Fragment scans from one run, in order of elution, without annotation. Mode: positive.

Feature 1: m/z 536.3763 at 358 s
m/z | I(rel) (%)
--- | ---
99.076 | 20
103.035 | 20
104.106 | 100
123.041 | 20
132.101 | 48
149.137 | 20
161.132 | 21
164.106 | 23
177.091 | 21
213.008 | 22
239.095 | 23
273.096 | 21
330.181 | 22
337.274 | 27
355.162 | 20
360.168 | 19
378.204 | 23
385.218 | 24

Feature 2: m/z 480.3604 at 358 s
m/z | I(rel) (%)
--- | ---
104.106 | 100
125.002 | 32
126.019 | 15
155.012 | 22
184.073 | 74
205.118 | 13
211.023 | 13
217.176 | 16
249.182 | 13
267.065 | 16
302.140 | 13
309.247 | 22
359.069 | 12
368.762 | 13
383.263 | 14
397.180 | 15
424.046 | 14
461.352 | 14

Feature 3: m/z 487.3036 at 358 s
m/z | I(rel) (%)
--- | ---
99.046 | 41
104.107 | 41
105.118 | 46
124.083 | 37
125.098 | 36
131.005 | 36
132.101 | 100
135.080 | 36
247.094 | 37
259.077 | 38
262.083 | 39
277.117 | 44
314.105 | 40
330.897 | 40
372.374 | 44
373.178 | 58
381.081 | 36
431.242 | 43

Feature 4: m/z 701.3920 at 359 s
m/z | I(rel) (%)
--- | ---
129.053 | 73
135.117 | 84
157.098 | 64
179.133 | 64
305.078 | 75
317.174 | 98
321.047 | 66
335.201 | 65
364.243 | 95
391.123 | 65
393.208 | 66
441.204 | 66
456.105 | 85
466.216 | 69
514.082 | 65
516.866 | 65
684.354 | 100
699.355 | 68

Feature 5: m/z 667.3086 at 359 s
m/z | I(rel) (%)
--- | ---
129.067 | 9
184.068 | 10
253.118 | 9
283.019 | 100
285.026 | 8
309.053 | 9
357.047 | 13
365.113 | 12
383.677 | 8
384.929 | 10
385.270 | 12
386.264 | 13
405.300 | 8
425.262 | 14
437.208 | 8
489.031 | 9
503.332 | 11
512.842 | 9

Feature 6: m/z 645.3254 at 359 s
m/z | I(rel) (%)
--- | ---
109.100 | 13
113.057 | 12
130.077 | 11
131.084 | 12
143.089 | 10
159.117 | 20
175.145 | 14
179.067 | 13
181.104 | 10
221.129 | 11
232.139 | 11
312.238 | 10
316.207 | 10
385.274 | 100
386.283 | 59
391.241 | 11
423.121 | 13
493.105 | 11

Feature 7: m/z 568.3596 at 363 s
m/z | I(rel) (%)
--- | ---
104.105 | 17
121.103 | 4
124.997 | 4
172.104 | 4
181.959 | 4
184.072 | 100
219.126 | 4
249.140 | 4
257.146 | 4
321.186 | 4
343.987 | 4
381.174 | 4
385.263 | 4
443.250 | 17
491.263 | 4
502.323 | 5
507.244 | 5
511.232 | 4

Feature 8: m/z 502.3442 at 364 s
m/z | I(rel) (%)
--- | ---
104.107 | 37
137.099 | 9
146.981 | 14
162.096 | 9
171.138 | 10
184.074 | 10
193.092 | 10
240.164 | 12
269.138 | 10
304.667 | 10
309.137 | 9
332.108 | 11
393.156 | 10
399.229 | 12
425.913 | 11
443.253 | 100
444.251 | 32
445.257 | 14

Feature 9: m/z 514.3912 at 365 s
m/z | I(rel) (%)
--- | ---
104.107 | 78
121.102 | 73
132.100 | 62
163.110 | 70
163.142 | 88
165.164 | 58
177.165 | 45
191.111 | 49
199.089 | 48
244.209 | 47
261.220 | 100
281.227 | 46
289.162 | 46
341.174 | 45
353.873 | 51
373.135 | 48
384.191 | 44
459.234 | 58

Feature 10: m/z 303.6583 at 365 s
m/z | I(rel) (%)
--- | ---
104.107 | 72
105.112 | 53
117.072 | 89
136.931 | 72
146.035 | 56
148.991 | 56
157.101 | 70
167.042 | 61
184.074 | 100
191.032 | 70
201.164 | 51
210.971 | 68
212.238 | 61
240.032 | 61
244.924 | 56
254.158 | 52
257.047 | 62
275.107 | 53

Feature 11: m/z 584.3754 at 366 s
m/z | I(rel) (%)
--- | ---
104.105 | 19
116.106 | 9
123.079 | 10
137.079 | 9
196.096 | 11
241.109 | 10
249.119 | 13
300.673 | 10
307.122 | 11
317.135 | 9
379.998 | 10
451.205 | 9
483.253 | 13
502.327 | 16
508.782 | 9
525.280 | 100
526.278 | 21
581.326 | 12

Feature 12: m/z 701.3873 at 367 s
m/z | I(rel) (%)
--- | ---
260.906 | 50
265.167 | 55
274.144 | 74
279.069 | 52
290.144 | 64
299.159 | 100
317.256 | 53
333.139 | 57
335.183 | 51
359.187 | 86
385.183 | 50
397.200 | 75
408.754 | 62
428.176 | 52
438.416 | 56
579.149 | 55
654.271 | 59
669.364 | 69

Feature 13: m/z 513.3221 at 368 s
m/z | I(rel) (%)
--- | ---
95.082 | 25
104.103 | 100
121.062 | 20
123.078 | 22
147.032 | 28
147.078 | 23
184.069 | 50
186.079 | 22
189.086 | 22
199.035 | 21
221.147 | 23
261.219 | 27
301.069 | 22
327.795 | 22
338.012 | 25
405.244 | 21
446.532 | 21
453.185 | 20

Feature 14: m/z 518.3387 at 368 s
m/z | I(rel) (%)
--- | ---
97.026 | 22
105.071 | 21
142.065 | 19
146.980 | 74
184.074 | 32
225.166 | 22
262.235 | 22
277.146 | 20
313.271 | 100
317.230 | 19
335.248 | 21
345.163 | 23
378.986 | 22
381.178 | 19
409.381 | 21
459.247 | 80
459.327 | 21
475.309 | 19

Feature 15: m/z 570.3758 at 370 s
m/z | I(rel) (%)
--- | ---
124.999 | 9
133.104 | 10
146.976 | 8
181.093 | 8
184.073 | 100
207.995 | 9
215.141 | 10
301.137 | 8
338.231 | 8
363.282 | 12
378.671 | 10
386.280 | 8
388.290 | 10
410.702 | 11
410.839 | 8
434.842 | 8
567.377 | 9
567.393 | 8

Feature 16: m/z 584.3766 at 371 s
m/z | I(rel) (%)
--- | ---
104.106 | 30
123.043 | 12
181.083 | 12
184.072 | 16
223.104 | 13
235.138 | 10
250.169 | 10
255.157 | 11
380.894 | 11
443.245 | 12
453.252 | 10
477.303 | 12
481.263 | 38
482.253 | 21
505.212 | 11
525.280 | 100
526.285 | 34
527.288 | 11

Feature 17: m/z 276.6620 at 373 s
m/z | I(rel) (%)
--- | ---
99.986 | 17
107.965 | 16
121.064 | 16
127.074 | 19
149.023 | 100
155.002 | 16
155.062 | 18
184.073 | 24
191.026 | 17
193.975 | 17
211.990 | 17
218.948 | 16
223.060 | 18
231.136 | 21
236.979 | 15
254.992 | 19
256.112 | 19
270.036 | 17

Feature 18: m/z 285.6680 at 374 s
m/z | I(rel) (%)
--- | ---
99.080 | 50
104.103 | 49
112.988 | 91
123.078 | 50
130.999 | 99
168.947 | 60
170.056 | 51
177.098 | 49
184.072 | 100
192.952 | 93
198.965 | 74
223.072 | 49
228.984 | 54
230.942 | 52
236.986 | 61
243.284 | 50
258.036 | 50
267.123 | 53

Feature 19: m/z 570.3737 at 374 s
m/z | I(rel) (%)
--- | ---
93.066 | 15
104.106 | 62
117.051 | 18
135.116 | 17
143.089 | 18
155.014 | 18
173.022 | 17
184.073 | 100
185.075 | 16
241.099 | 20
250.184 | 16
279.128 | 15
299.041 | 16
303.043 | 19
368.899 | 18
441.128 | 16
453.294 | 16
501.235 | 15

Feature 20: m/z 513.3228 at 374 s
m/z | I(rel) (%)
--- | ---
104.107 | 100
105.108 | 19
132.103 | 23
159.009 | 18
171.096 | 21
185.019 | 25
216.062 | 23
226.087 | 27
313.274 | 21
314.285 | 24
317.187 | 22
453.285 | 29
455.257 | 22
475.214 | 19
478.320 | 18
485.775 | 21
496.306 | 21
499.823 | 19

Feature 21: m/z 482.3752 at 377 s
m/z | I(rel) (%)
--- | ---
104.105 | 100
105.112 | 18
125.000 | 17
125.098 | 16
127.109 | 18
168.079 | 18
184.072 | 50
195.038 | 16
235.117 | 17
236.960 | 22
265.120 | 17
293.100 | 19
311.253 | 28
379.151 | 16
387.808 | 16
442.245 | 15
480.303 | 15
480.343 | 25

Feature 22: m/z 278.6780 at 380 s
m/z | I(rel) (%)
--- | ---
104.105 | 70
112.989 | 81
124.995 | 19
148.033 | 17
154.940 | 18
162.945 | 50
167.040 | 16
184.073 | 100
185.079 | 16
192.954 | 39
210.965 | 40
222.027 | 18
226.013 | 23
228.978 | 55
236.981 | 22
242.156 | 17
258.038 | 27
269.013 | 19

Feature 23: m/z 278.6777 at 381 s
m/z | I(rel) (%)
--- | ---
104.106 | 54
112.990 | 35
118.917 | 23
136.940 | 24
154.944 | 29
162.948 | 39
172.946 | 24
180.956 | 24
184.074 | 100
192.953 | 48
208.000 | 23
210.966 | 32
222.026 | 23
226.011 | 29
244.027 | 34
254.993 | 28
260.750 | 25
270.160 | 46

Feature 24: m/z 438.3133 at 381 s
m/z | I(rel) (%)
--- | ---
98.103 | 8
104.106 | 15
109.068 | 9
113.114 | 10
124.999 | 8
155.008 | 9
197.141 | 9
209.074 | 9
226.110 | 8
240.273 | 9
254.981 | 8
266.281 | 100
267.288 | 18
268.291 | 11
274.976 | 8
284.289 | 31
287.096 | 8
381.194 | 16

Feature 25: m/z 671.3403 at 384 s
m/z | I(rel) (%)
--- | ---
178.160 | 7
203.184 | 7
265.008 | 7
283.019 | 100
283.079 | 6
284.024 | 16
301.031 | 6
348.243 | 7
352.224 | 6
389.306 | 19
390.308 | 10
391.327 | 7
411.296 | 13
438.300 | 7
509.253 | 6
587.329 | 7
601.266 | 7
602.263 | 7

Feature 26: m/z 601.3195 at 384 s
m/z | I(rel) (%)
--- | ---
147.112 | 51
184.125 | 58
195.108 | 61
215.137 | 60
222.954 | 50
226.986 | 47
244.131 | 48
255.117 | 50
275.047 | 76
289.199 | 53
300.976 | 47
319.191 | 56
343.033 | 47
425.273 | 100
445.264 | 50
489.217 | 50
497.670 | 48
529.160 | 57

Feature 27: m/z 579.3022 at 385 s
m/z | I(rel) (%)
--- | ---
95.086 | 9
133.103 | 11
149.019 | 8
163.038 | 6
184.077 | 9
201.094 | 6
212.982 | 7
230.991 | 7
249.004 | 16
308.275 | 6
316.070 | 6
341.051 | 14
353.267 | 100
354.270 | 23
354.316 | 6
507.298 | 6
576.393 | 24
577.394 | 7

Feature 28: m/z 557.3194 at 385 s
m/z | I(rel) (%)
--- | ---
99.041 | 8
109.103 | 26
117.091 | 9
123.116 | 11
137.130 | 11
141.166 | 8
155.180 | 13
201.004 | 9
209.013 | 8
222.229 | 8
239.236 | 100
240.238 | 12
257.250 | 34
313.273 | 100
314.278 | 28
321.242 | 8
325.160 | 8
357.169 | 10

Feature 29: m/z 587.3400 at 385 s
m/z | I(rel) (%)
--- | ---
147.028 | 100
149.130 | 83
185.148 | 99
227.173 | 89
233.153 | 85
249.154 | 79
251.118 | 80
273.117 | 83
275.041 | 73
276.231 | 90
388.904 | 79
416.382 | 85
435.032 | 73
441.193 | 85
471.082 | 75
486.063 | 85
527.326 | 73
534.949 | 89

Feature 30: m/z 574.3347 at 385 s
m/z | I(rel) (%)
--- | ---
106.047 | 14
121.102 | 14
124.999 | 14
129.998 | 15
140.155 | 16
161.128 | 16
173.027 | 15
174.019 | 15
184.075 | 100
203.176 | 16
351.068 | 16
389.307 | 73
390.311 | 19
391.301 | 14
392.326 | 17
463.305 | 14
465.681 | 16
479.346 | 18

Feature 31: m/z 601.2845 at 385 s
m/z | I(rel) (%)
--- | ---
141.090 | 86
186.072 | 81
194.938 | 93
219.111 | 82
228.073 | 75
241.081 | 89
273.143 | 83
293.047 | 89
298.919 | 74
299.112 | 78
301.215 | 83
331.159 | 86
359.150 | 78
370.217 | 74
373.152 | 100
381.086 | 72
403.665 | 75
537.789 | 75

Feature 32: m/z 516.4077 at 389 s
m/z | I(rel) (%)
--- | ---
96.086 | 15
104.106 | 100
105.069 | 17
106.114 | 15
107.965 | 14
132.100 | 18
149.056 | 15
158.962 | 14
169.128 | 16
191.180 | 17
229.107 | 16
241.133 | 17
249.188 | 20
337.113 | 15
389.192 | 15
401.231 | 15
403.207 | 14
479.344 | 16

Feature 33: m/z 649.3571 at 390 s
m/z | I(rel) (%)
--- | ---
105.067 | 24
121.100 | 15
123.083 | 13
145.098 | 19
155.009 | 26
189.160 | 14
191.064 | 14
231.212 | 13
235.202 | 14
261.042 | 20
287.215 | 13
293.182 | 13
315.261 | 17
335.069 | 23
343.132 | 16
389.304 | 100
390.308 | 40
604.329 | 17

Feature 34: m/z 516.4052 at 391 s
m/z | I(rel) (%)
--- | ---
104.106 | 56
146.979 | 44
153.024 | 48
165.092 | 43
184.070 | 44
185.041 | 42
221.097 | 50
319.229 | 58
359.054 | 47
361.150 | 42
371.150 | 51
375.233 | 50
400.255 | 52
456.236 | 42
457.264 | 100
459.281 | 98
460.293 | 50
514.375 | 50

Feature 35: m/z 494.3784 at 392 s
m/z | I(rel) (%)
--- | ---
104.106 | 100
109.100 | 8
124.997 | 39
166.064 | 14
181.027 | 14
182.028 | 9
184.073 | 86
185.079 | 13
240.098 | 27
259.012 | 11
296.188 | 9
313.149 | 9
313.271 | 17
314.273 | 15
333.116 | 8
353.700 | 8
371.890 | 8
489.140 | 8

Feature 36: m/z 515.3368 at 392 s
m/z | I(rel) (%)
--- | ---
104.105 | 100
105.110 | 24
127.082 | 29
139.075 | 24
146.980 | 29
184.073 | 28
203.055 | 40
225.072 | 25
236.147 | 26
240.104 | 26
250.024 | 25
329.222 | 30
331.262 | 26
349.260 | 25
366.879 | 25
457.271 | 84
458.263 | 33
459.278 | 39

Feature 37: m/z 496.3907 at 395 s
m/z | I(rel) (%)
--- | ---
104.105 | 100
105.076 | 16
105.109 | 19
125.000 | 24
179.099 | 18
184.072 | 57
196.994 | 14
239.227 | 14
240.105 | 43
257.251 | 16
295.234 | 16
339.170 | 16
374.829 | 20
377.848 | 17
389.118 | 14
409.281 | 17
478.345 | 16
494.357 | 30

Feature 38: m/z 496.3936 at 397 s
m/z | I(rel) (%)
--- | ---
78.919 | 11
98.983 | 14
104.107 | 100
124.999 | 28
140.143 | 13
165.054 | 10
172.960 | 13
184.075 | 67
192.097 | 11
197.055 | 12
222.157 | 11
235.138 | 11
365.171 | 13
381.252 | 12
383.185 | 14
397.037 | 11
470.825 | 12
481.242 | 12

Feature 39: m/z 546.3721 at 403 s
m/z | I(rel) (%)
--- | ---
117.054 | 4
141.160 | 4
146.981 | 100
147.980 | 7
149.028 | 4
300.055 | 4
309.134 | 4
340.847 | 4
341.305 | 13
343.303 | 4
363.286 | 7
364.295 | 5
391.115 | 4
464.355 | 7
487.278 | 53
488.282 | 16
489.271 | 5
541.210 | 3

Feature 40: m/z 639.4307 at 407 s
m/z | I(rel) (%)
--- | ---
107.051 | 97
166.096 | 77
184.076 | 63
189.990 | 72
235.132 | 68
240.923 | 94
249.172 | 65
320.154 | 76
321.241 | 70
326.171 | 80
335.123 | 70
347.129 | 70
359.209 | 75
373.023 | 100
509.454 | 65
541.383 | 72
554.787 | 63
575.241 | 75

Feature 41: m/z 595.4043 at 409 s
m/z | I(rel) (%)
--- | ---
120.092 | 100
124.938 | 93
127.038 | 74
207.106 | 75
209.139 | 76
220.139 | 74
267.176 | 91
279.125 | 75
288.921 | 78
319.240 | 75
335.219 | 76
347.225 | 76
347.266 | 94
379.175 | 78
451.838 | 84
537.308 | 97
592.403 | 75
593.217 | 78

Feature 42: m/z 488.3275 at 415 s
m/z | I(rel) (%)
--- | ---
114.054 | 6
120.966 | 22
145.997 | 10
176.992 | 89
177.997 | 6
195.005 | 14
257.071 | 6
279.094 | 6
365.303 | 14
383.140 | 6
383.164 | 6
395.199 | 6
427.259 | 11
445.267 | 100
445.719 | 6
446.271 | 22
447.272 | 13
471.291 | 11

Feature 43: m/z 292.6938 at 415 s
m/z | I(rel) (%)
--- | ---
104.105 | 81
111.115 | 52
124.998 | 55
130.020 | 45
136.931 | 82
145.914 | 37
180.961 | 43
184.071 | 89
192.955 | 100
210.967 | 50
228.975 | 49
254.135 | 38
254.991 | 75
258.036 | 37
275.171 | 42
281.049 | 39
284.174 | 38
286.080 | 35

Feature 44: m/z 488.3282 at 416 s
m/z | I(rel) (%)
--- | ---
120.967 | 13
135.049 | 7
145.996 | 22
146.996 | 6
176.992 | 50
177.996 | 15
210.976 | 6
219.142 | 7
220.035 | 6
277.179 | 7
287.242 | 7
363.055 | 6
365.298 | 20
393.286 | 6
445.267 | 100
446.268 | 20
447.275 | 9
471.297 | 9

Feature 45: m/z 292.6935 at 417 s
m/z | I(rel) (%)
--- | ---
104.105 | 96
112.991 | 32
129.067 | 25
136.931 | 61
154.939 | 66
162.941 | 29
171.098 | 23
184.074 | 46
192.956 | 100
197.981 | 23
210.969 | 72
211.917 | 29
223.096 | 24
226.011 | 23
228.979 | 60
229.958 | 23
248.011 | 27
264.156 | 25

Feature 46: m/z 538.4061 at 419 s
m/z | I(rel) (%)
--- | ---
124.085 | 9
184.073 | 100
185.072 | 11
186.084 | 10
205.080 | 10
210.089 | 9
220.073 | 10
300.878 | 10
300.916 | 9
323.105 | 9
349.204 | 9
367.119 | 11
367.256 | 10
379.733 | 10
423.308 | 9
451.250 | 9
481.297 | 9
522.431 | 11

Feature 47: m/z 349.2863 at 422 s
m/z | I(rel) (%)
--- | ---
91.054 | 5
109.063 | 9
119.082 | 5
123.079 | 14
133.100 | 11
135.080 | 6
137.095 | 8
149.098 | 6
149.129 | 5
150.028 | 5
165.131 | 5
165.163 | 5
179.143 | 100
180.147 | 16
193.157 | 5
250.934 | 5
265.155 | 5
321.873 | 5

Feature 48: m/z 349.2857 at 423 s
m/z | I(rel) (%)
--- | ---
107.086 | 12
109.064 | 14
109.101 | 11
119.084 | 7
121.100 | 13
123.078 | 90
123.117 | 7
135.080 | 7
135.114 | 11
137.096 | 10
152.114 | 6
179.142 | 100
180.149 | 9
193.160 | 8
205.163 | 7
293.209 | 38
294.208 | 8
331.256 | 7

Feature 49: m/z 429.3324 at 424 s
m/z | I(rel) (%)
--- | ---
107.049 | 75
107.963 | 76
121.103 | 85
123.080 | 98
165.122 | 79
169.055 | 82
179.077 | 90
189.009 | 95
219.020 | 93
253.126 | 76
269.228 | 75
311.303 | 85
329.215 | 79
331.258 | 87
343.120 | 94
350.905 | 85
376.254 | 100
388.877 | 78

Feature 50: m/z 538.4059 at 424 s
m/z | I(rel) (%)
--- | ---
138.061 | 13
145.100 | 15
168.068 | 11
184.073 | 100
185.074 | 14
193.085 | 13
205.077 | 14
207.094 | 10
223.104 | 11
238.104 | 13
265.181 | 11
277.218 | 11
287.130 | 10
326.174 | 11
400.254 | 13
461.234 | 11
489.364 | 14
536.355 | 13

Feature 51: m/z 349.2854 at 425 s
m/z | I(rel) (%)
--- | ---
71.933 | 16
93.070 | 16
98.066 | 18
121.031 | 18
122.067 | 17
123.079 | 100
124.083 | 35
135.079 | 26
135.119 | 29
147.116 | 30
165.127 | 17
179.144 | 65
181.085 | 16
217.067 | 16
233.187 | 18
239.110 | 16
293.210 | 88
294.211 | 17

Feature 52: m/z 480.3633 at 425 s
m/z | I(rel) (%)
--- | ---
98.091 | 18
98.981 | 38
109.099 | 19
111.119 | 24
125.127 | 19
129.069 | 19
155.006 | 23
235.104 | 21
239.076 | 21
282.904 | 24
295.144 | 31
308.330 | 100
309.330 | 33
326.338 | 20
407.325 | 19
409.042 | 23
425.288 | 23
455.292 | 19

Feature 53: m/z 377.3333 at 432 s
m/z | I(rel) (%)
--- | ---
106.075 | 8
117.068 | 7
119.088 | 9
123.115 | 11
131.086 | 10
149.132 | 8
157.100 | 100
158.104 | 14
159.115 | 24
171.118 | 9
195.119 | 8
197.132 | 10
208.127 | 8
251.177 | 8
252.181 | 8
263.173 | 7
326.232 | 8
334.173 | 12

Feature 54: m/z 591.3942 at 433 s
m/z | I(rel) (%)
--- | ---
164.928 | 7
211.152 | 8
215.124 | 9
252.140 | 9
255.087 | 7
279.207 | 9
313.994 | 7
315.162 | 100
315.226 | 7
316.166 | 34
318.159 | 8
321.248 | 7
322.188 | 9
333.172 | 21
356.952 | 7
463.293 | 7
489.074 | 7
531.169 | 8

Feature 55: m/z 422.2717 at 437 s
m/z | I(rel) (%)
--- | ---
112.052 | 22
163.821 | 30
171.119 | 22
173.138 | 24
177.109 | 25
181.112 | 23
193.102 | 42
213.112 | 22
221.122 | 63
223.113 | 23
243.112 | 26
281.170 | 23
295.145 | 33
297.152 | 24
367.196 | 99
368.187 | 36
403.274 | 100
404.284 | 38

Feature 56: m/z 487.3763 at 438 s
m/z | I(rel) (%)
--- | ---
123.038 | 16
171.098 | 11
177.085 | 15
217.081 | 11
246.852 | 14
289.144 | 12
289.974 | 11
315.159 | 12
341.221 | 13
352.200 | 10
367.190 | 100
368.194 | 18
370.193 | 16
381.869 | 13
426.779 | 13
430.689 | 11
442.227 | 11
470.207 | 12

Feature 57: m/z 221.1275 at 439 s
m/z | I(rel) (%)
--- | ---
87.018 | 16
101.029 | 14
105.066 | 25
112.992 | 31
120.096 | 15
128.064 | 22
129.069 | 26
131.000 | 100
131.088 | 19
134.945 | 19
141.073 | 15
145.100 | 15
149.011 | 15
152.952 | 16
173.130 | 22
181.981 | 17
184.105 | 15
199.146 | 18

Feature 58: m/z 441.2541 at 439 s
m/z | I(rel) (%)
--- | ---
153.124 | 46
171.002 | 75
175.036 | 51
183.106 | 100
187.022 | 52
189.014 | 50
197.069 | 48
205.157 | 54
223.057 | 62
230.105 | 47
294.307 | 52
301.258 | 52
331.112 | 48
368.178 | 48
393.215 | 53
405.191 | 52
438.260 | 58
439.216 | 49

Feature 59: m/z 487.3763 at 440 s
m/z | I(rel) (%)
--- | ---
176.998 | 11
178.012 | 11
197.133 | 8
209.064 | 9
225.184 | 10
237.083 | 12
252.102 | 9
262.231 | 14
367.193 | 100
368.194 | 25
369.206 | 9
370.200 | 10
385.204 | 16
393.199 | 10
396.846 | 11
403.278 | 10
419.166 | 9
460.206 | 11

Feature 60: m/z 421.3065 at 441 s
m/z | I(rel) (%)
--- | ---
117.067 | 21
118.079 | 24
133.104 | 22
142.049 | 19
145.098 | 22
146.069 | 40
147.120 | 19
149.018 | 20
149.064 | 20
153.076 | 20
221.129 | 21
245.080 | 19
249.106 | 19
363.328 | 20
367.199 | 39
368.199 | 20
403.279 | 100
404.286 | 39

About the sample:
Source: Acropora yongei
MS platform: maXis
Study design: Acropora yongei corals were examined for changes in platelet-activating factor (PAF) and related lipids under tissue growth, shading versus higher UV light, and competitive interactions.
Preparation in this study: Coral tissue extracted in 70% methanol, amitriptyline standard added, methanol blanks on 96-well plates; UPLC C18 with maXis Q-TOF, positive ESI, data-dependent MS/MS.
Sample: method: C18 UPLC, positive ESI, maXis Q-TOF; material: coral tissue extract; extract: 70% methanol
Study: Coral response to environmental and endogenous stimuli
